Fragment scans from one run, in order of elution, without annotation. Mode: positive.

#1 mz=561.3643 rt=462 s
117.054  4; 117.090  3; 194.107  1; 201.097  1; 230.117  2; 277.089  1; 477.240  2; 478.330  2; 496.329  2; 525.352  27; 525.853  15; 526.356  5; 532.343  2; 535.333  1; 558.022  11; 558.360  11; 558.691  7; 559.024  1; 559.285  2; 559.362  3; 559.848  1; 561.363  100

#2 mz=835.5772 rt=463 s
184.073  5; 835.577  100

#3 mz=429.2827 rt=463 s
154.075  2; 163.018  1; 174.089  4; 184.074  6; 203.111  11; 209.069  6; 231.092  2; 232.130  5; 249.100  6; 283.263  2; 289.136  4; 307.142  3; 311.293  6; 347.176  6; 348.180  3; 385.277  2; 397.257  1; 405.224  5; 426.276  14; 426.776  19; 427.275  6; 429.284  100

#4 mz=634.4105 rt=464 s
101.062  1; 133.085  1; 157.122  2; 184.073  3; 311.295  3; 312.299  1; 368.353  1; 447.292  1; 510.283  1; 567.276  5; 585.285  1; 598.405  1; 598.904  1; 613.385  1; 613.895  1; 631.397  2; 631.695  1; 631.897  2; 632.025  5; 632.360  6; 632.696  8; 634.410  100

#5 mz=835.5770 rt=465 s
184.073  2; 835.577  100

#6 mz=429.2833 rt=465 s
133.015  1; 154.075  2; 174.090  3; 184.073  1; 191.060  4; 203.112  11; 209.070  3; 231.089  2; 232.133  4; 249.102  4; 261.155  1; 289.130  3; 290.134  1; 307.141  4; 311.293  1; 347.174  5; 348.179  2; 405.214  4; 426.273  13; 426.776  15; 427.277  3; 429.283  100

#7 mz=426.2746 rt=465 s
86.097  8; 124.999  8; 174.090  12; 184.073  7; 191.058  15; 203.112  50; 209.071  11; 232.134  19; 249.102  21; 261.154  11; 289.133  18; 307.141  23; 331.213  8; 343.196  8; 347.176  25; 371.225  26; 372.231  8; 389.233  11; 397.253  9; 405.216  20; 406.219  7; 426.275  100

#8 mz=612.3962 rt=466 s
101.060  1; 117.090  1; 157.123  2; 184.075  1; 251.078  1; 311.296  1; 532.327  2; 533.328  1; 534.278  1; 567.279  1; 576.384  2; 576.888  1; 591.376  2; 591.876  1; 609.387  1; 610.354  1; 610.387  1; 612.397  100

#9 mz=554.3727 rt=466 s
184.072  1; 551.364  2; 551.868  1; 552.365  1; 554.373  100

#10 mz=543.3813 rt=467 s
81.033  13; 117.091  100; 118.094  11; 175.133  61; 186.124  10; 233.175  18; 255.156  24; 311.190  21; 313.199  46; 329.199  16; 331.208  30; 343.195  15; 371.240  41; 389.252  43; 390.253  11; 429.284  26; 447.292  41; 487.321  16; 490.365  18; 505.332  30; 506.344  10; 541.344  10

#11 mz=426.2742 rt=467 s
86.098  8; 151.030  7; 174.091  13; 184.072  8; 191.058  15; 203.111  38; 209.069  11; 231.091  7; 232.133  22; 249.101  21; 261.154  9; 264.267  5; 267.110  5; 289.131  14; 307.142  21; 329.164  7; 347.175  30; 348.177  5; 371.224  20; 389.235  8; 405.218  15; 426.274  100

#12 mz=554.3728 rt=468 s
551.365  2; 551.867  1; 552.369  1; 552.679  1; 554.373  100

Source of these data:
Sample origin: Mus musculus
MS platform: impact
Preparation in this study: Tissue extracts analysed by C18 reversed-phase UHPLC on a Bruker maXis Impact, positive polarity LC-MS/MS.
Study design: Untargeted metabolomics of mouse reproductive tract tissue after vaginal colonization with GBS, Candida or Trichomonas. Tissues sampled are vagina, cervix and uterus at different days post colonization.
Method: C18 RP-UHPLC positive maXis Impact
Material: vagina
Treatment: Candida colonization
